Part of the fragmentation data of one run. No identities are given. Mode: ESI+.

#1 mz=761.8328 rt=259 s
| m/z | rel. int. |
|---|---|
| 391.208 | 999 |
| 392.216 | 224 |
| 263.088 | 204 |
| 393.220 | 194 |
| 151.040 | 185 |
| 759.437 | 173 |
| 395.242 | 153 |
| 301.101 | 133 |
| 394.223 | 132 |
| 358.205 | 130 |
| 357.220 | 113 |
| 249.036 | 105 |
| 429.220 | 100 |
| 264.092 | 99 |
| 413.186 | 86 |
| 419.236 | 85 |
| 553.197 | 82 |
| 287.157 | 81 |
| 335.239 | 80 |
| 385.230 | 73 |
| 169.045 | 72 |
| 394.983 | 72 |

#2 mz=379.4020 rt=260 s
| m/z | rel. int. |
|---|---|
| 107.048 | 999 |
| 212.084 | 927 |
| 105.073 | 868 |
| 229.080 | 854 |
| 111.044 | 825 |
| 119.083 | 796 |
| 239.040 | 767 |
| 261.151 | 767 |
| 135.117 | 753 |
| 173.097 | 753 |
| 187.027 | 753 |
| 377.226 | 753 |
| 109.064 | 738 |
| 260.130 | 738 |
| 230.126 | 724 |
| 360.223 | 724 |
| 180.148 | 709 |
| 195.126 | 709 |
| 331.185 | 709 |
| 249.159 | 695 |
| 361.229 | 681 |
| 171.121 | 666 |

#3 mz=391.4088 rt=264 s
| m/z | rel. int. |
|---|---|
| 357.203 | 999 |
| 191.068 | 991 |
| 205.081 | 518 |
| 358.205 | 254 |
| 192.070 | 241 |
| 218.091 | 177 |
| 289.182 | 169 |
| 263.090 | 145 |
| 265.105 | 145 |
| 287.159 | 138 |
| 151.038 | 128 |
| 195.065 | 127 |
| 315.197 | 127 |
| 189.087 | 119 |
| 301.174 | 119 |
| 219.132 | 118 |
| 166.059 | 109 |
| 323.154 | 105 |
| 149.027 | 96 |
| 193.087 | 93 |
| 355.176 | 93 |
| 165.131 | 92 |

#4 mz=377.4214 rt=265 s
| m/z | rel. int. |
|---|---|
| 339.193 | 999 |
| 375.212 | 463 |
| 235.129 | 371 |
| 290.184 | 368 |
| 340.197 | 265 |
| 357.204 | 182 |
| 359.220 | 181 |
| 178.063 | 164 |
| 287.123 | 148 |
| 223.094 | 143 |
| 250.149 | 131 |
| 341.220 | 125 |
| 358.210 | 115 |
| 262.188 | 113 |
| 291.190 | 113 |
| 315.197 | 113 |
| 191.067 | 110 |
| 339.124 | 89 |
| 154.046 | 87 |
| 344.914 | 87 |
| 212.103 | 86 |
| 107.968 | 84 |

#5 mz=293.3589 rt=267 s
| m/z | rel. int. |
|---|---|
| 160.131 | 999 |
| 273.184 | 308 |
| 119.083 | 272 |
| 115.054 | 257 |
| 190.144 | 257 |
| 159.112 | 252 |
| 247.125 | 252 |
| 151.105 | 242 |
| 291.191 | 242 |
| 135.117 | 237 |
| 259.133 | 237 |
| 187.155 | 232 |
| 231.135 | 232 |
| 117.998 | 227 |
| 249.196 | 227 |
| 161.096 | 222 |
| 191.144 | 222 |
| 210.935 | 222 |
| 253.115 | 217 |
| 259.101 | 217 |
| 163.125 | 212 |
| 219.065 | 212 |

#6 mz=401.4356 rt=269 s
| m/z | rel. int. |
|---|---|
| 219.099 | 999 |
| 229.117 | 723 |
| 315.149 | 352 |
| 301.211 | 343 |
| 325.954 | 319 |
| 355.186 | 314 |
| 246.135 | 309 |
| 323.162 | 304 |
| 283.173 | 300 |
| 364.148 | 300 |
| 148.090 | 290 |
| 232.101 | 281 |
| 258.173 | 276 |
| 274.154 | 262 |
| 306.063 | 262 |
| 325.200 | 257 |
| 372.890 | 257 |
| 99.044 | 252 |
| 149.048 | 243 |
| 180.071 | 243 |
| 186.141 | 243 |
| 253.059 | 243 |

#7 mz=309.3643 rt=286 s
| m/z | rel. int. |
|---|---|
| 121.061 | 999 |
| 235.130 | 628 |
| 291.194 | 533 |
| 221.114 | 509 |
| 194.128 | 498 |
| 307.190 | 417 |
| 193.120 | 410 |
| 293.209 | 346 |
| 209.116 | 339 |
| 149.093 | 332 |
| 122.066 | 321 |
| 223.132 | 272 |
| 263.165 | 254 |
| 189.124 | 247 |
| 235.168 | 226 |
| 183.069 | 212 |
| 116.069 | 208 |
| 236.132 | 208 |
| 195.139 | 205 |
| 223.199 | 205 |
| 142.126 | 194 |
| 307.077 | 194 |

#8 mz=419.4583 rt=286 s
| m/z | rel. int. |
|---|---|
| 219.100 | 999 |
| 290.149 | 651 |
| 331.152 | 550 |
| 287.160 | 391 |
| 401.229 | 325 |
| 402.245 | 303 |
| 135.040 | 260 |
| 220.098 | 260 |
| 179.061 | 218 |
| 288.167 | 208 |
| 313.141 | 202 |
| 323.205 | 182 |
| 171.080 | 179 |
| 291.160 | 179 |
| 234.130 | 176 |
| 152.039 | 166 |
| 178.099 | 166 |
| 200.082 | 166 |
| 207.105 | 166 |
| 246.163 | 166 |
| 247.163 | 166 |
| 332.154 | 166 |

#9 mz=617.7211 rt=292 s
| m/z | rel. int. |
|---|---|
| 331.186 | 999 |
| 332.188 | 276 |
| 217.081 | 164 |
| 257.115 | 132 |
| 315.186 | 118 |
| 333.199 | 118 |
| 313.185 | 92 |
| 97.067 | 82 |
| 264.199 | 77 |
| 292.221 | 75 |
| 345.210 | 72 |
| 275.153 | 69 |
| 225.046 | 68 |
| 235.042 | 68 |
| 293.965 | 68 |
| 335.225 | 68 |
| 445.177 | 68 |
| 402.224 | 67 |
| 231.091 | 65 |
| 309.169 | 65 |
| 354.288 | 65 |
| 311.155 | 62 |

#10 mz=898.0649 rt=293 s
| m/z | rel. int. |
|---|---|
| 325.167 | 999 |
| 611.381 | 799 |
| 211.062 | 622 |
| 229.075 | 591 |
| 307.158 | 484 |
| 612.382 | 386 |
| 331.186 | 303 |
| 343.179 | 232 |
| 247.081 | 193 |
| 308.168 | 193 |
| 479.269 | 160 |
| 213.075 | 141 |
| 212.069 | 137 |
| 383.170 | 135 |
| 480.279 | 135 |
| 617.400 | 134 |
| 313.179 | 129 |
| 257.114 | 126 |
| 326.170 | 122 |
| 481.271 | 119 |
| 225.077 | 107 |
| 613.390 | 105 |

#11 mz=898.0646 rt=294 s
| m/z | rel. int. |
|---|---|
| 611.383 | 999 |
| 211.064 | 530 |
| 229.076 | 516 |
| 307.157 | 513 |
| 325.167 | 469 |
| 479.265 | 307 |
| 612.385 | 306 |
| 331.183 | 284 |
| 343.177 | 277 |
| 247.085 | 260 |
| 383.175 | 190 |
| 617.397 | 175 |
| 326.175 | 158 |
| 480.278 | 155 |
| 613.389 | 144 |
| 230.078 | 100 |
| 308.163 | 97 |
| 225.083 | 95 |
| 212.064 | 94 |
| 384.179 | 92 |
| 217.078 | 79 |
| 371.173 | 78 |

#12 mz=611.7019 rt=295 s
| m/z | rel. int. |
|---|---|
| 325.169 | 999 |
| 211.064 | 545 |
| 229.074 | 445 |
| 307.158 | 425 |
| 343.179 | 406 |
| 247.087 | 344 |
| 181.053 | 220 |
| 199.064 | 196 |
| 326.173 | 176 |
| 479.272 | 173 |
| 261.096 | 153 |
| 325.204 | 153 |
| 344.177 | 149 |
| 383.182 | 147 |
| 230.077 | 146 |
| 308.162 | 132 |
| 213.077 | 128 |
| 327.173 | 121 |
| 217.067 | 112 |
| 248.080 | 104 |
| 251.138 | 94 |
| 331.184 | 82 |

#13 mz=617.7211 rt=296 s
| m/z | rel. int. |
|---|---|
| 331.187 | 999 |
| 332.189 | 298 |
| 333.201 | 156 |
| 309.198 | 94 |
| 313.172 | 86 |
| 217.081 | 74 |
| 334.206 | 70 |
| 335.218 | 57 |
| 205.079 | 50 |
| 357.173 | 47 |
| 329.154 | 43 |
| 314.182 | 40 |
| 122.037 | 37 |
| 331.132 | 37 |
| 137.828 | 35 |
| 127.116 | 33 |
| 326.201 | 33 |
| 347.234 | 33 |
| 145.019 | 32 |
| 188.084 | 31 |
| 291.188 | 31 |
| 287.158 | 30 |

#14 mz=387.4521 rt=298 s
| m/z | rel. int. |
|---|---|
| 309.203 | 999 |
| 310.205 | 287 |
| 311.213 | 130 |
| 369.186 | 120 |
| 149.092 | 95 |
| 260.139 | 73 |
| 207.098 | 72 |
| 291.189 | 61 |
| 301.133 | 52 |
| 331.175 | 44 |
| 385.225 | 44 |
| 215.114 | 43 |
| 229.070 | 42 |
| 346.052 | 41 |
| 244.866 | 40 |
| 115.054 | 38 |
| 200.076 | 38 |
| 357.161 | 38 |
| 147.087 | 35 |
| 385.170 | 34 |
| 195.070 | 34 |
| 371.262 | 34 |

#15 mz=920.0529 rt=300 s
| m/z | rel. int. |
|---|---|
| 633.365 | 999 |
| 229.077 | 702 |
| 501.245 | 639 |
| 211.064 | 445 |
| 639.380 | 445 |
| 636.381 | 342 |
| 790.001 | 342 |
| 309.134 | 318 |
| 325.168 | 304 |
| 423.203 | 272 |
| 502.258 | 272 |
| 349.162 | 268 |
| 371.178 | 258 |
| 790.042 | 258 |
| 307.158 | 247 |
| 227.061 | 236 |
| 383.178 | 226 |
| 182.066 | 222 |
| 405.156 | 222 |
| 332.103 | 212 |
| 479.273 | 212 |
| 251.087 | 208 |

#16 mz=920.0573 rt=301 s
| m/z | rel. int. |
|---|---|
| 633.359 | 999 |
| 639.379 | 596 |
| 634.366 | 365 |
| 307.160 | 309 |
| 349.169 | 287 |
| 325.172 | 276 |
| 501.246 | 266 |
| 211.061 | 233 |
| 223.077 | 205 |
| 417.158 | 190 |
| 502.265 | 188 |
| 331.189 | 177 |
| 347.152 | 175 |
| 486.271 | 170 |
| 199.033 | 167 |
| 249.040 | 167 |
| 575.366 | 167 |
| 636.386 | 167 |
| 251.066 | 162 |
| 365.159 | 162 |
| 635.388 | 162 |
| 182.060 | 150 |

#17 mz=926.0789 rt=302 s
| m/z | rel. int. |
|---|---|
| 639.380 | 999 |
| 922.007 | 498 |
| 640.385 | 358 |
| 313.173 | 265 |
| 229.080 | 224 |
| 331.185 | 162 |
| 357.155 | 160 |
| 217.086 | 153 |
| 923.011 | 150 |
| 643.354 | 134 |
| 790.992 | 114 |
| 325.169 | 111 |
| 641.402 | 110 |
| 355.195 | 107 |
| 617.396 | 107 |
| 642.382 | 105 |
| 643.424 | 105 |
| 565.267 | 101 |
| 356.186 | 99 |
| 638.351 | 96 |
| 337.176 | 95 |
| 349.171 | 90 |

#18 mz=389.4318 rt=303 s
| m/z | rel. int. |
|---|---|
| 309.204 | 999 |
| 207.099 | 499 |
| 310.207 | 298 |
| 208.102 | 174 |
| 311.214 | 97 |
| 387.247 | 88 |
| 301.140 | 86 |
| 261.145 | 67 |
| 217.078 | 64 |
| 252.129 | 51 |
| 163.123 | 48 |
| 208.987 | 45 |
| 303.125 | 45 |
| 107.086 | 41 |
| 149.021 | 41 |
| 373.204 | 41 |
| 255.145 | 40 |
| 273.130 | 40 |
| 273.186 | 40 |
| 343.180 | 40 |
| 239.070 | 40 |
| 153.049 | 38 |

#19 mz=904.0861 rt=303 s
| m/z | rel. int. |
|---|---|
| 331.185 | 999 |
| 617.398 | 619 |
| 229.081 | 435 |
| 313.173 | 312 |
| 332.189 | 248 |
| 618.400 | 171 |
| 217.076 | 155 |
| 314.177 | 135 |
| 619.400 | 97 |
| 230.084 | 91 |
| 483.250 | 86 |
| 309.195 | 68 |
| 613.388 | 60 |
| 259.143 | 59 |
| 269.104 | 55 |
| 347.167 | 51 |
| 325.172 | 50 |
| 211.066 | 49 |
| 310.225 | 49 |
| 406.215 | 49 |
| 333.190 | 48 |
| 232.123 | 46 |

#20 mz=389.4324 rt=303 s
| m/z | rel. int. |
|---|---|
| 309.203 | 999 |
| 207.098 | 741 |
| 310.207 | 504 |
| 260.139 | 249 |
| 369.184 | 153 |
| 387.254 | 147 |
| 331.188 | 121 |
| 114.918 | 108 |
| 219.057 | 102 |
| 208.099 | 90 |
| 151.040 | 87 |
| 173.068 | 87 |
| 195.185 | 87 |
| 292.126 | 85 |
| 315.211 | 82 |
| 291.202 | 81 |
| 310.040 | 80 |
| 91.053 | 78 |
| 170.162 | 78 |
| 277.140 | 74 |
| 193.089 | 71 |
| 206.089 | 71 |

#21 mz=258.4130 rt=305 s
| m/z | rel. int. |
|---|---|
| 217.076 | 999 |
| 199.067 | 927 |
| 226.166 | 775 |
| 241.135 | 713 |
| 186.177 | 622 |
| 235.091 | 591 |
| 205.148 | 571 |
| 239.149 | 560 |
| 173.131 | 510 |
| 218.101 | 500 |
| 239.119 | 489 |
| 204.136 | 459 |
| 214.141 | 459 |
| 132.066 | 448 |
| 236.104 | 448 |
| 187.025 | 438 |
| 171.025 | 428 |
| 187.068 | 428 |
| 132.096 | 418 |
| 194.193 | 418 |
| 147.112 | 408 |
| 153.053 | 408 |

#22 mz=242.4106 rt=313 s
| m/z | rel. int. |
|---|---|
| 199.008 | 999 |
| 211.109 | 999 |
| 187.090 | 936 |
| 215.114 | 920 |
| 199.095 | 840 |
| 105.076 | 809 |
| 97.024 | 793 |
| 192.136 | 777 |
| 203.019 | 762 |
| 203.110 | 762 |
| 186.068 | 729 |
| 240.126 | 698 |
| 162.116 | 666 |
| 152.990 | 650 |
| 225.135 | 650 |
| 237.102 | 650 |
| 207.070 | 619 |
| 239.990 | 619 |
| 196.095 | 603 |
| 220.121 | 603 |
| 164.971 | 571 |
| 169.937 | 571 |

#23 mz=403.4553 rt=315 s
| m/z | rel. int. |
|---|---|
| 179.067 | 999 |
| 180.072 | 443 |
| 231.137 | 396 |
| 401.230 | 368 |
| 178.096 | 313 |
| 271.165 | 256 |
| 274.161 | 246 |
| 191.106 | 228 |
| 386.246 | 220 |
| 232.137 | 178 |
| 167.070 | 173 |
| 208.120 | 168 |
| 149.091 | 160 |
| 45.994 | 158 |
| 149.054 | 153 |
| 274.197 | 145 |
| 121.024 | 140 |
| 176.086 | 137 |
| 220.116 | 137 |
| 307.146 | 137 |
| 235.088 | 135 |
| 178.067 | 132 |

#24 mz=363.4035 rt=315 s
| m/z | rel. int. |
|---|---|
| 345.240 | 999 |
| 299.202 | 992 |
| 329.248 | 922 |
| 221.141 | 633 |
| 257.117 | 464 |
| 149.100 | 415 |
| 147.117 | 408 |
| 168.095 | 394 |
| 280.202 | 394 |
| 145.099 | 387 |
| 131.008 | 380 |
| 144.082 | 366 |
| 137.094 | 359 |
| 179.106 | 359 |
| 229.195 | 359 |
| 325.154 | 359 |
| 183.117 | 345 |
| 346.286 | 345 |
| 123.121 | 338 |
| 133.098 | 338 |
| 163.143 | 338 |
| 163.108 | 331 |

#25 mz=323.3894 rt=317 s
| m/z | rel. int. |
|---|---|
| 277.180 | 999 |
| 137.059 | 252 |
| 278.184 | 242 |
| 138.062 | 196 |
| 205.077 | 190 |
| 249.183 | 166 |
| 157.099 | 159 |
| 203.178 | 134 |
| 285.279 | 118 |
| 190.137 | 99 |
| 121.103 | 88 |
| 205.196 | 87 |
| 177.133 | 84 |
| 183.032 | 84 |
| 185.125 | 84 |
| 99.043 | 82 |
| 133.097 | 82 |
| 293.198 | 82 |
| 149.085 | 78 |
| 265.974 | 78 |
| 101.097 | 77 |
| 175.106 | 77 |

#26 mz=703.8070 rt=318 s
| m/z | rel. int. |
|---|---|
| 363.214 | 999 |
| 364.225 | 235 |
| 158.965 | 165 |
| 323.058 | 103 |
| 419.237 | 102 |
| 324.150 | 96 |
| 403.246 | 96 |
| 580.511 | 96 |
| 137.054 | 92 |
| 165.058 | 92 |
| 186.881 | 92 |
| 546.999 | 92 |
| 241.077 | 90 |
| 364.159 | 90 |
| 395.284 | 90 |
| 205.197 | 88 |
| 238.096 | 88 |
| 324.211 | 88 |
| 287.040 | 86 |
| 361.249 | 86 |
| 387.252 | 82 |
| 457.276 | 82 |

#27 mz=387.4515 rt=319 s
| m/z | rel. int. |
|---|---|
| 385.235 | 999 |
| 275.123 | 262 |
| 133.063 | 225 |
| 217.079 | 222 |
| 258.142 | 214 |
| 237.096 | 207 |
| 129.052 | 196 |
| 220.112 | 193 |
| 271.194 | 193 |
| 327.031 | 189 |
| 167.037 | 185 |
| 219.104 | 185 |
| 157.099 | 178 |
| 176.224 | 178 |
| 327.209 | 174 |
| 323.205 | 171 |
| 249.099 | 167 |
| 347.220 | 167 |
| 359.158 | 167 |
| 217.159 | 164 |
| 251.136 | 164 |
| 307.258 | 160 |

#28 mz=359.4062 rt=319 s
| m/z | rel. int. |
|---|---|
| 357.203 | 999 |
| 277.182 | 770 |
| 271.139 | 622 |
| 211.150 | 440 |
| 137.059 | 381 |
| 173.129 | 330 |
| 259.134 | 330 |
| 48.023 | 305 |
| 278.178 | 300 |
| 230.126 | 292 |
| 203.174 | 279 |
| 133.061 | 254 |
| 133.097 | 241 |
| 249.183 | 241 |
| 185.097 | 233 |
| 233.142 | 233 |
| 279.201 | 233 |
| 129.073 | 224 |
| 318.178 | 216 |
| 167.114 | 212 |
| 191.101 | 212 |
| 202.167 | 212 |

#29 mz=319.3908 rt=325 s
| m/z | rel. int. |
|---|---|
| 301.214 | 999 |
| 300.201 | 672 |
| 317.209 | 660 |
| 157.102 | 404 |
| 161.131 | 381 |
| 109.118 | 369 |
| 173.132 | 351 |
| 217.166 | 351 |
| 297.135 | 345 |
| 181.103 | 333 |
| 242.283 | 333 |
| 226.169 | 321 |
| 107.047 | 315 |
| 209.079 | 315 |
| 143.079 | 309 |
| 248.087 | 303 |
| 197.094 | 297 |
| 229.120 | 297 |
| 271.161 | 297 |
| 296.916 | 291 |
| 161.095 | 285 |
| 266.838 | 285 |

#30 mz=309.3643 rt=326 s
| m/z | rel. int. |
|---|---|
| 179.068 | 999 |
| 180.072 | 104 |
| 207.102 | 53 |
| 136.972 | 49 |
| 142.162 | 48 |
| 135.083 | 47 |
| 141.162 | 44 |
| 153.051 | 43 |
| 251.199 | 42 |
| 121.097 | 41 |
| 125.123 | 41 |
| 123.115 | 40 |
| 134.986 | 40 |
| 291.186 | 40 |
| 178.048 | 39 |
| 253.937 | 39 |
| 307.174 | 38 |
| 145.098 | 37 |
| 181.075 | 37 |
| 217.162 | 37 |
| 121.068 | 36 |
| 177.120 | 36 |

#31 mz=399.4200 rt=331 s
| m/z | rel. int. |
|---|---|
| 219.098 | 999 |
| 143.091 | 138 |
| 274.159 | 122 |
| 385.230 | 119 |
| 131.081 | 85 |
| 229.198 | 85 |
| 294.234 | 84 |
| 267.062 | 81 |
| 253.104 | 78 |
| 356.148 | 78 |
| 381.274 | 75 |
| 217.086 | 73 |
| 220.136 | 73 |
| 319.233 | 73 |
| 105.068 | 71 |
| 130.990 | 71 |
| 189.088 | 71 |
| 231.106 | 71 |
| 117.074 | 68 |
| 177.022 | 66 |
| 354.948 | 66 |
| 138.062 | 65 |

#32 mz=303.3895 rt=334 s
| m/z | rel. int. |
|---|---|
| 241.194 | 999 |
| 285.222 | 897 |
| 301.217 | 720 |
| 183.121 | 625 |
| 149.131 | 612 |
| 205.120 | 612 |
| 301.120 | 571 |
| 258.188 | 537 |
| 215.145 | 516 |
| 189.162 | 489 |
| 197.133 | 462 |
| 135.009 | 435 |
| 155.110 | 421 |
| 109.099 | 415 |
| 169.105 | 394 |
| 149.095 | 387 |
| 211.066 | 387 |
| 243.204 | 387 |
| 119.073 | 374 |
| 128.060 | 374 |
| 145.106 | 360 |
| 265.215 | 360 |

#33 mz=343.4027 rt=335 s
| m/z | rel. int. |
|---|---|
| 131.082 | 999 |
| 299.201 | 962 |
| 256.183 | 707 |
| 142.081 | 670 |
| 199.115 | 670 |
| 242.119 | 646 |
| 155.086 | 633 |
| 302.703 | 633 |
| 189.052 | 621 |
| 202.170 | 621 |
| 328.235 | 609 |
| 169.101 | 597 |
| 203.147 | 597 |
| 143.088 | 572 |
| 143.070 | 560 |
| 147.008 | 560 |
| 215.104 | 560 |
| 221.135 | 560 |
| 315.234 | 560 |
| 213.164 | 536 |
| 225.117 | 536 |
| 301.234 | 536 |

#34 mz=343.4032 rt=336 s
| m/z | rel. int. |
|---|---|
| 325.211 | 999 |
| 145.022 | 855 |
| 253.192 | 837 |
| 239.181 | 747 |
| 341.261 | 747 |
| 145.101 | 729 |
| 239.145 | 648 |
| 175.114 | 630 |
| 271.191 | 576 |
| 201.133 | 567 |
| 147.088 | 558 |
| 183.122 | 522 |
| 273.160 | 495 |
| 187.142 | 486 |
| 231.211 | 486 |
| 205.087 | 477 |
| 279.184 | 477 |
| 295.189 | 468 |
| 227.152 | 459 |
| 244.141 | 459 |
| 185.131 | 441 |
| 117.093 | 423 |

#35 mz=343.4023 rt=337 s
| m/z | rel. int. |
|---|---|
| 325.214 | 999 |
| 137.064 | 556 |
| 326.226 | 507 |
| 242.125 | 486 |
| 327.193 | 457 |
| 233.173 | 387 |
| 259.172 | 387 |
| 190.134 | 352 |
| 279.190 | 352 |
| 327.238 | 352 |
| 305.190 | 338 |
| 186.123 | 317 |
| 191.069 | 317 |
| 217.080 | 317 |
| 267.157 | 317 |
| 143.071 | 310 |
| 197.138 | 310 |
| 304.266 | 310 |
| 341.265 | 310 |
| 231.136 | 303 |
| 341.141 | 303 |
| 141.122 | 296 |

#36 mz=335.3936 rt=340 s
| m/z | rel. int. |
|---|---|
| 206.129 | 999 |
| 135.076 | 306 |
| 207.131 | 135 |
| 136.079 | 69 |
| 235.131 | 46 |
| 223.133 | 44 |
| 247.131 | 42 |
| 205.122 | 38 |
| 234.158 | 37 |
| 238.115 | 36 |
| 277.221 | 34 |
| 275.165 | 32 |
| 181.123 | 26 |
| 294.247 | 26 |
| 318.222 | 25 |
| 312.206 | 24 |
| 269.113 | 23 |
| 173.900 | 23 |
| 323.116 | 23 |
| 206.008 | 22 |
| 188.154 | 21 |
| 292.204 | 21 |

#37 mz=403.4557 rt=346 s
| m/z | rel. int. |
|---|---|
| 274.155 | 999 |
| 315.157 | 747 |
| 179.067 | 522 |
| 167.069 | 244 |
| 316.158 | 218 |
| 220.108 | 185 |
| 231.135 | 172 |
| 385.234 | 149 |
| 271.166 | 141 |
| 291.157 | 123 |
| 191.069 | 117 |
| 219.099 | 112 |
| 275.160 | 112 |
| 207.097 | 111 |
| 159.081 | 83 |
| 273.144 | 81 |
| 401.228 | 81 |
| 386.241 | 73 |
| 323.222 | 66 |
| 233.114 | 63 |
| 206.093 | 62 |
| 306.152 | 62 |

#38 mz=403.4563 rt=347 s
| m/z | rel. int. |
|---|---|
| 315.157 | 999 |
| 274.153 | 374 |
| 179.068 | 324 |
| 385.233 | 232 |
| 316.160 | 185 |
| 219.100 | 142 |
| 401.224 | 133 |
| 180.068 | 123 |
| 220.109 | 118 |
| 287.162 | 110 |
| 167.066 | 109 |
| 231.135 | 100 |
| 367.248 | 93 |
| 272.164 | 87 |
| 303.157 | 81 |
| 357.205 | 76 |
| 207.099 | 75 |
| 306.144 | 73 |
| 321.208 | 73 |
| 386.239 | 70 |
| 191.068 | 66 |
| 271.170 | 66 |

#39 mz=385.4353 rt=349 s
| m/z | rel. int. |
|---|---|
| 321.213 | 999 |
| 105.068 | 978 |
| 383.198 | 663 |
| 382.665 | 641 |
| 135.117 | 608 |
| 239.085 | 554 |
| 244.089 | 554 |
| 220.110 | 510 |
| 293.178 | 510 |
| 163.075 | 500 |
| 173.056 | 489 |
| 244.058 | 489 |
| 323.266 | 489 |
| 383.327 | 489 |
| 267.196 | 478 |
| 320.250 | 478 |
| 231.081 | 467 |
| 324.171 | 467 |
| 125.058 | 456 |
| 157.978 | 456 |
| 211.150 | 456 |
| 241.970 | 456 |

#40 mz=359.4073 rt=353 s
| m/z | rel. int. |
|---|---|
| 230.128 | 999 |
| 189.088 | 428 |
| 231.128 | 122 |
| 271.131 | 121 |
| 135.077 | 85 |
| 247.132 | 67 |
| 190.092 | 48 |
| 150.062 | 45 |
| 229.123 | 38 |
| 357.201 | 36 |
| 163.074 | 30 |
| 272.132 | 30 |
| 283.207 | 25 |
| 193.081 | 25 |
| 301.214 | 24 |
| 263.115 | 23 |
| 149.054 | 23 |
| 341.208 | 22 |
| 262.119 | 22 |
| 176.124 | 21 |

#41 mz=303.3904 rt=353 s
| m/z | rel. int. |
|---|---|
| 285.225 | 999 |
| 161.131 | 719 |
| 159.119 | 703 |
| 143.084 | 550 |
| 301.212 | 550 |
| 183.113 | 507 |
| 267.213 | 457 |
| 201.128 | 453 |
| 133.099 | 427 |
| 187.151 | 365 |
| 283.211 | 354 |
| 199.109 | 346 |
| 117.068 | 308 |
| 197.128 | 308 |
| 119.086 | 284 |
| 95.082 | 281 |
| 189.167 | 281 |
| 131.085 | 257 |
| 149.095 | 254 |
| 129.069 | 238 |
| 219.137 | 234 |
| 124.121 | 231 |

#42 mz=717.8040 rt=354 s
| m/z | rel. int. |
|---|---|
| 381.203 | 999 |
| 382.202 | 482 |
| 359.219 | 204 |
| 403.249 | 204 |
| 293.113 | 193 |
| 363.186 | 190 |
| 364.192 | 177 |
| 211.071 | 172 |
| 269.112 | 152 |
| 212.077 | 141 |
| 361.237 | 137 |
| 385.238 | 125 |
| 161.019 | 105 |
| 377.151 | 103 |
| 252.022 | 99 |
| 383.212 | 98 |
| 171.047 | 96 |
| 179.130 | 92 |
| 675.132 | 92 |
| 249.165 | 90 |
| 209.091 | 89 |
| 345.198 | 89 |

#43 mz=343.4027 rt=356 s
| m/z | rel. int. |
|---|---|
| 325.214 | 999 |
| 341.208 | 811 |
| 303.236 | 443 |
| 129.070 | 426 |
| 326.222 | 273 |
| 306.282 | 251 |
| 341.278 | 251 |
| 189.093 | 246 |
| 131.085 | 242 |
| 203.158 | 233 |
| 256.129 | 233 |
| 155.081 | 229 |
| 157.104 | 229 |
| 259.137 | 229 |
| 326.252 | 224 |
| 119.085 | 219 |
| 281.196 | 215 |
| 109.065 | 210 |
| 195.115 | 210 |
| 117.072 | 206 |
| 176.123 | 206 |
| 181.106 | 206 |

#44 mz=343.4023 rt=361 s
| m/z | rel. int. |
|---|---|
| 325.213 | 999 |
| 139.109 | 601 |
| 285.221 | 571 |
| 303.231 | 493 |
| 327.197 | 481 |
| 341.211 | 476 |
| 286.986 | 416 |
| 341.267 | 345 |
| 257.094 | 321 |
| 135.081 | 303 |
| 171.075 | 297 |
| 131.085 | 291 |
| 206.999 | 285 |
| 229.207 | 285 |
| 113.066 | 279 |
| 134.033 | 279 |
| 147.100 | 279 |
| 188.150 | 279 |
| 223.148 | 279 |
| 173.139 | 274 |
| 177.168 | 274 |
| 226.115 | 274 |

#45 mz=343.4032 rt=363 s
| m/z | rel. int. |
|---|---|
| 325.212 | 999 |
| 341.205 | 999 |
| 175.137 | 707 |
| 303.228 | 682 |
| 187.142 | 645 |
| 169.101 | 633 |
| 245.140 | 633 |
| 327.245 | 633 |
| 204.957 | 609 |
| 237.136 | 597 |
| 247.166 | 597 |
| 242.924 | 572 |
| 282.281 | 572 |
| 118.075 | 560 |
| 146.110 | 548 |
| 105.068 | 536 |
| 109.063 | 536 |
| 201.133 | 536 |
| 281.138 | 536 |
| 91.055 | 512 |
| 140.999 | 512 |
| 151.150 | 512 |

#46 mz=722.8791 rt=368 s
| m/z | rel. int. |
|---|---|
| 309.186 | 999 |
| 361.231 | 999 |
| 479.248 | 962 |
| 401.223 | 812 |
| 161.067 | 749 |
| 359.221 | 737 |
| 363.253 | 712 |
| 387.250 | 624 |
| 390.184 | 624 |
| 424.264 | 624 |
| 455.321 | 624 |
| 423.240 | 612 |
| 427.232 | 599 |
| 565.316 | 599 |
| 255.089 | 587 |
| 337.184 | 587 |
| 389.275 | 574 |
| 641.350 | 574 |
| 135.074 | 562 |
| 211.124 | 562 |
| 547.353 | 562 |
| 583.371 | 562 |

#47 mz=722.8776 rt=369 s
| m/z | rel. int. |
|---|---|
| 385.232 | 999 |
| 383.216 | 885 |
| 363.251 | 708 |
| 373.228 | 646 |
| 121.068 | 625 |
| 719.406 | 614 |
| 247.208 | 583 |
| 391.161 | 572 |
| 347.297 | 531 |
| 293.225 | 510 |
| 309.136 | 510 |
| 361.189 | 510 |
| 454.722 | 489 |
| 376.197 | 479 |
| 133.084 | 458 |
| 386.170 | 458 |
| 405.202 | 458 |
| 425.834 | 458 |
| 389.259 | 448 |
| 365.207 | 437 |
| 573.247 | 437 |
| 268.025 | 427 |

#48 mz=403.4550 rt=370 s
| m/z | rel. int. |
|---|---|
| 401.228 | 999 |
| 179.066 | 182 |
| 233.116 | 168 |
| 275.124 | 113 |
| 401.280 | 110 |
| 109.099 | 70 |
| 255.104 | 70 |
| 193.086 | 64 |
| 305.193 | 64 |
| 373.220 | 64 |
| 358.174 | 61 |
| 316.158 | 60 |
| 319.186 | 60 |
| 273.142 | 57 |
| 259.201 | 56 |
| 164.960 | 55 |
| 177.089 | 55 |
| 385.242 | 55 |
| 262.146 | 54 |
| 363.078 | 54 |
| 393.201 | 54 |
| 194.149 | 51 |

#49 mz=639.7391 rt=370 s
| m/z | rel. int. |
|---|---|
| 375.210 | 999 |
| 319.222 | 976 |
| 301.215 | 852 |
| 619.416 | 519 |
| 135.088 | 511 |
| 441.306 | 488 |
| 637.436 | 457 |
| 343.201 | 426 |
| 121.105 | 418 |
| 331.088 | 411 |
| 484.544 | 411 |
| 469.364 | 403 |
| 381.260 | 395 |
| 269.052 | 387 |
| 195.101 | 380 |
| 269.107 | 380 |
| 270.146 | 380 |
| 245.071 | 372 |
| 301.142 | 372 |
| 147.919 | 364 |
| 361.238 | 364 |
| 518.236 | 364 |

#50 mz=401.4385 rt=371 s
| m/z | rel. int. |
|---|---|
| 179.067 | 999 |
| 145.101 | 442 |
| 273.149 | 432 |
| 323.219 | 417 |
| 324.221 | 413 |
| 178.097 | 383 |
| 357.171 | 383 |
| 399.251 | 383 |
| 245.106 | 373 |
| 275.129 | 323 |
| 233.121 | 293 |
| 375.191 | 293 |
| 200.082 | 288 |
| 368.176 | 283 |
| 377.219 | 283 |
| 306.204 | 273 |
| 188.776 | 268 |
| 177.086 | 258 |
| 356.140 | 258 |
| 121.024 | 253 |
| 198.128 | 248 |
| 258.206 | 243 |

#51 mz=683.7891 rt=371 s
| m/z | rel. int. |
|---|---|
| 389.277 | 999 |
| 387.246 | 861 |
| 359.220 | 827 |
| 253.075 | 781 |
| 319.226 | 746 |
| 381.203 | 746 |
| 385.236 | 723 |
| 345.198 | 654 |
| 566.749 | 643 |
| 219.095 | 632 |
| 487.075 | 620 |
| 230.114 | 597 |
| 159.048 | 574 |
| 335.177 | 574 |
| 137.021 | 563 |
| 163.149 | 563 |
| 271.092 | 551 |
| 308.207 | 551 |
| 345.251 | 551 |
| 211.170 | 540 |
| 221.076 | 540 |
| 269.140 | 540 |

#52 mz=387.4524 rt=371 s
| m/z | rel. int. |
|---|---|
| 385.236 | 999 |
| 149.027 | 179 |
| 318.245 | 170 |
| 335.731 | 170 |
| 142.076 | 147 |
| 247.135 | 133 |
| 218.174 | 127 |
| 265.073 | 127 |
| 179.034 | 118 |
| 275.120 | 118 |
| 349.239 | 112 |
| 385.293 | 109 |
| 223.139 | 104 |
| 249.103 | 104 |
| 297.182 | 104 |

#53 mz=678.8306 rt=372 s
| m/z | rel. int. |
|---|---|
| 341.210 | 999 |
| 299.096 | 542 |
| 384.024 | 535 |
| 401.233 | 528 |
| 661.463 | 471 |
| 196.134 | 436 |
| 271.151 | 436 |
| 339.247 | 429 |
| 557.312 | 408 |
| 233.000 | 401 |
| 265.112 | 394 |
| 311.101 | 387 |
| 315.193 | 380 |
| 387.250 | 373 |
| 613.287 | 366 |
| 346.246 | 359 |
| 231.105 | 352 |
| 117.999 | 345 |
| 403.244 | 338 |
| 381.203 | 331 |
| 315.221 | 324 |
| 247.210 | 317 |

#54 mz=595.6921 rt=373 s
| m/z | rel. int. |
|---|---|
| 509.270 | 999 |
| 470.085 | 743 |
| 169.049 | 729 |
| 303.153 | 702 |
| 331.203 | 702 |
| 207.056 | 688 |
| 469.343 | 675 |
| 231.163 | 648 |
| 313.233 | 634 |
| 317.111 | 621 |
| 387.068 | 607 |
| 511.970 | 607 |
| 117.986 | 594 |
| 261.133 | 594 |
| 557.350 | 594 |
| 216.096 | 580 |
| 229.117 | 580 |
| 143.091 | 567 |
| 317.224 | 567 |
| 575.150 | 567 |
| 171.073 | 553 |
| 219.098 | 553 |

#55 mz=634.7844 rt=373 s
| m/z | rel. int. |
|---|---|
| 337.236 | 999 |
| 279.229 | 400 |
| 247.199 | 342 |
| 617.423 | 300 |
| 319.232 | 285 |
| 95.086 | 281 |
| 193.108 | 257 |
| 199.108 | 257 |
| 275.191 | 257 |
| 291.231 | 252 |
| 195.104 | 247 |
| 499.283 | 247 |
| 163.149 | 238 |
| 185.131 | 238 |
| 227.140 | 238 |
| 263.156 | 233 |
| 343.261 | 233 |
| 435.218 | 233 |
| 319.105 | 228 |
| 321.244 | 228 |
| 441.290 | 228 |
| 317.214 | 224 |

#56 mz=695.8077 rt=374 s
| m/z | rel. int. |
|---|---|
| 359.220 | 999 |
| 381.203 | 358 |
| 191.070 | 316 |
| 341.214 | 208 |
| 360.222 | 183 |
| 215.142 | 154 |
| 363.193 | 120 |
| 172.047 | 100 |
| 361.231 | 96 |
| 523.340 | 92 |
| 195.035 | 90 |
| 201.052 | 89 |
| 385.241 | 87 |
| 250.099 | 84 |
| 222.080 | 81 |
| 116.990 | 78 |
| 380.245 | 77 |
| 205.120 | 75 |
| 443.198 | 75 |
| 133.082 | 72 |
| 179.077 | 72 |
| 677.430 | 72 |

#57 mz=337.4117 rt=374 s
| m/z | rel. int. |
|---|---|
| 149.094 | 999 |
| 194.127 | 351 |
| 319.225 | 215 |
| 292.242 | 114 |
| 223.128 | 111 |
| 263.160 | 95 |
| 301.213 | 93 |
| 249.143 | 90 |
| 150.097 | 86 |
| 148.084 | 83 |
| 195.132 | 81 |
| 212.134 | 72 |
| 193.118 | 71 |
| 320.232 | 67 |
| 167.109 | 65 |
| 335.189 | 65 |
| 209.111 | 64 |
| 279.232 | 63 |
| 119.082 | 62 |
| 177.127 | 61 |
| 175.147 | 61 |
| 258.279 | 60 |

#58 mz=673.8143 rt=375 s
| m/z | rel. int. |
|---|---|
| 359.221 | 999 |
| 337.234 | 728 |
| 191.067 | 686 |
| 360.222 | 470 |
| 338.237 | 171 |
| 341.207 | 170 |
| 357.174 | 101 |
| 192.069 | 89 |
| 319.226 | 82 |
| 361.227 | 55 |
| 149.097 | 54 |
| 358.185 | 54 |
| 232.114 | 47 |
| 218.089 | 46 |
| 231.097 | 39 |
| 245.115 | 37 |
| 215.135 | 33 |
| 116.992 | 33 |
| 220.113 | 32 |
| 443.235 | 31 |
| 671.386 | 31 |
| 179.066 | 30 |

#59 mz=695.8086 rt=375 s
| m/z | rel. int. |
|---|---|
| 359.219 | 999 |
| 191.068 | 641 |
| 381.198 | 478 |
| 385.235 | 318 |
| 360.220 | 299 |
| 363.193 | 214 |
| 361.229 | 205 |
| 232.106 | 139 |
| 380.252 | 125 |
| 201.049 | 115 |
| 582.336 | 105 |
| 252.202 | 104 |
| 406.790 | 97 |
| 149.094 | 96 |
| 200.045 | 90 |
| 214.092 | 88 |
| 241.105 | 88 |
| 195.042 | 86 |
| 257.114 | 83 |
| 495.303 | 83 |
| 538.291 | 83 |
| 208.071 | 82 |

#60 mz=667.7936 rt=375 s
| m/z | rel. int. |
|---|---|
| 239.094 | 999 |
| 257.108 | 610 |
| 353.205 | 610 |
| 275.116 | 569 |
| 359.219 | 434 |
| 335.191 | 383 |
| 357.175 | 379 |
| 371.215 | 296 |
| 354.199 | 250 |
| 191.071 | 228 |
| 341.207 | 207 |
| 351.161 | 163 |
| 439.235 | 157 |
| 403.206 | 151 |
| 336.195 | 145 |
| 372.214 | 143 |
| 186.020 | 139 |
| 385.258 | 136 |
| 420.151 | 136 |
| 307.202 | 124 |
| 201.073 | 120 |
| 369.219 | 108 |

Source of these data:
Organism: Cyanobacteria
Acquired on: maXis
Preparation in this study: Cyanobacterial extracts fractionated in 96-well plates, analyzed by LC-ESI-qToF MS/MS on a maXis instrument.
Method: LC-ESI-qToF MS/MS, maXis
Title: Cyanobacteria
